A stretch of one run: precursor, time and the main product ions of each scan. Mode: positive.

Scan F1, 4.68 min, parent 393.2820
149.0229;999  150.0262;582  118.0852;512  352.3233;217  281.1757;119  353.3033;95  168.0422;72  125.1058;70  311.1272;69  282.1750;65  109.0960;60  167.0252;60  151.0278;57  355.1517;57  376.3583;48  123.1227;46  336.3251;46  143.0837;44

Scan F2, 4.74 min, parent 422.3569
336.3251;999  404.3522;617  140.0698;441  337.3352;158  405.3567;154  112.0738;131  113.0572;47  267.2648;45  394.3674;45  292.3038;43  141.0741;32  338.3356;29  406.3625;28  109.0960;26  111.1141;25  149.1378;23  123.1113;20

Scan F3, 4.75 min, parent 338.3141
301.0720;999  321.3181;664  121.1036;528  135.1187;525  303.3128;515  111.1141;469  149.1378;457  109.1024;411  298.3092;409  153.1321;359  123.1159;284  139.1101;284  142.1186;276  137.1358;260  125.0943;249  107.0900;239  322.3202;235  128.1055;230

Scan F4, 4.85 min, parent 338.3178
256.2650;999  257.2683;102

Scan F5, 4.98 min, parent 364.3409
100.1102;999  280.3015;949  282.2816;818  308.2969;685  254.2840;576  348.3251;396  112.0803;358  135.1210;303  163.1476;271  247.2403;259  109.1003;257  324.3327;250  111.1184;227  128.1032;222  283.2897;214  265.2516;206  159.1245;191  306.3242;189

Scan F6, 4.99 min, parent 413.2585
397.3595;999  301.1430;445  379.3372;358  175.1146;339  159.1219;337  271.2062;301  302.1487;251  371.1606;234  253.1921;232  107.0858;225  171.0982;215  125.0989;191  398.3512;189  173.1329;184  145.1075;174  203.1467;169  163.1215;163  109.0981;155

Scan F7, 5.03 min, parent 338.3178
301.0755;999  321.3218;567  303.3021;489  298.3162;433  109.1003;428  135.1163;423  111.1141;361  149.1378;345  121.1013;330  107.0836;306  114.0885;303  125.1332;295  142.1234;280  100.0733;261  153.1321;236  322.3165;231  163.1528;207  128.1078;199

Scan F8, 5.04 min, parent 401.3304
383.3327;999  384.3309;415  365.3222;350  385.3504;272  116.0507;256  175.1119;207  123.1181;155  151.0982;151  159.1194;148  171.1169;147  257.1928;147  119.0856;138  121.1013;136  149.0229;119  189.1674;110  287.2812;110  109.1067;108  325.2988;108

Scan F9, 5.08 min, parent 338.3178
321.3145;999  303.3057;741  111.1163;587  121.1013;529  135.1139;522  301.0755;474  114.0907;466  149.1328;458  109.1024;382  163.1502;366  298.3127;325  107.0836;320  100.0733;297  123.1159;274  128.1055;244  125.0966;231  304.3113;219  139.1149;213

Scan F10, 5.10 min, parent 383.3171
367.3468;999  247.2371;942  147.1182;877  365.3143;856  163.1136;755  109.1024;741  135.1139;741  159.1271;726  173.1356;698  219.2027;683  175.1119;675  140.0746;640  131.0869;539  161.1363;503  103.0736;482  111.1184;482  121.1013;475  301.0684;475

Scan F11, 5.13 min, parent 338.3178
303.3021;999  321.3181;972  135.1163;731  301.0755;595  111.1163;573  149.1353;553  121.0991;398  109.1003;394  114.0929;334  123.1159;274  100.0733;253  107.0836;229  139.1101;225  125.0966;222  153.1271;213  156.1395;211  128.1078;207  163.1476;195

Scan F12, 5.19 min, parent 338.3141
298.3127;999  301.0755;969  321.3181;340  303.3199;332  135.1163;315  111.1163;278  121.0991;271  109.0981;229  100.0754;205  114.0951;198  123.1159;190  299.3242;173  149.1303;159  125.0898;158  128.1032;155  184.1720;139  139.1077;134  163.1450;134

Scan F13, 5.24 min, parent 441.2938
441.3002;999  399.3687;38  315.1570;36  133.0857;24  400.3670;20  358.1502;17  316.1603;14  111.0451;13  109.0981;12  245.1375;12  403.3037;11  405.3485;11  383.3287;11  101.0562;10  114.0274;10  189.0183;10  355.3407;10  200.1482;10

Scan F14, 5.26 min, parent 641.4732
339.1942;999  365.2048;285  369.2159;263  325.2103;232  597.4061;222  177.1185;200  625.4532;193  366.2144;171  515.3256;162  101.0685;155  595.3973;155  313.1805;136  516.3619;136  555.5332;133  578.3664;130  133.0834;127  137.0975;127  603.4072;121

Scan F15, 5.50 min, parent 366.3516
284.2927;999  285.2975;122  326.3403;44

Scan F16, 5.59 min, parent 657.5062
172.1113;999  325.2103;782  456.3498;749  355.0785;733  467.3690;716  655.4423;716  335.2865;650  392.2573;633  257.2585;599  299.2110;599  329.2149;550  371.1054;533  372.0914;533  399.2665;516  625.4174;516  243.9408;500  368.7835;500  514.2857;483

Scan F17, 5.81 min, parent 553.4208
313.1805;999  314.1843;74

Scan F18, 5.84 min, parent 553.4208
313.1805;999  314.1843;73

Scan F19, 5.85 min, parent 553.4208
313.1805;999  314.1843;77

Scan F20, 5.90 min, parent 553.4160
313.1805;999  314.1843;77  263.1995;27

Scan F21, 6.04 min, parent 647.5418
335.2153;999  161.0973;900  313.2710;887

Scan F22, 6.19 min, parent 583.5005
583.4656;999

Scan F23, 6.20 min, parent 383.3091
247.2403;999  338.3318;365  163.1372;343  175.1038;334  161.0973;291  133.1022;274  149.1253;256  121.0946;252  301.0755;235  231.1202;226  109.0917;221  135.1091;208  160.1172;204  103.0715;200  248.2515;191  203.1496;187  129.0521;178  177.1593;178

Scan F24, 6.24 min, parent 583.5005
583.4656;999

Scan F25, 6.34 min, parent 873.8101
871.7289;999

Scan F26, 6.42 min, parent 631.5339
631.4854;999

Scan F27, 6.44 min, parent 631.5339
631.4854;999

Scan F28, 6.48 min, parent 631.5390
631.4905;999

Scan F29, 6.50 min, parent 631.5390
631.4905;999

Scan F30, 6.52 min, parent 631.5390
631.4905;999

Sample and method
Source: Gambierdiscus balechii
Study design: Three Gambierdiscus strains from the Philippines were compared for secondary metabolite diversity and 44-methylgambierone production using untargeted UPLC-MS/MS and molecular networking. The design compares two species and strains, with culture replicates injected in DDA mode.
Strain: GtoxSAM092414
Material: dinoflagellate cell extract
Method: DDA UPLC-HRMS/MS
Data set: Global mass spectrometric analysis reveals chemical diversity of secondary metabolites and 44-methylgambierone production in Philippine Gambierdiscus strains
Keywords: maitotoxin, marine toxins, ciguatoxin, ciguatera poisoning, dinoflagellates, secondary metabolites
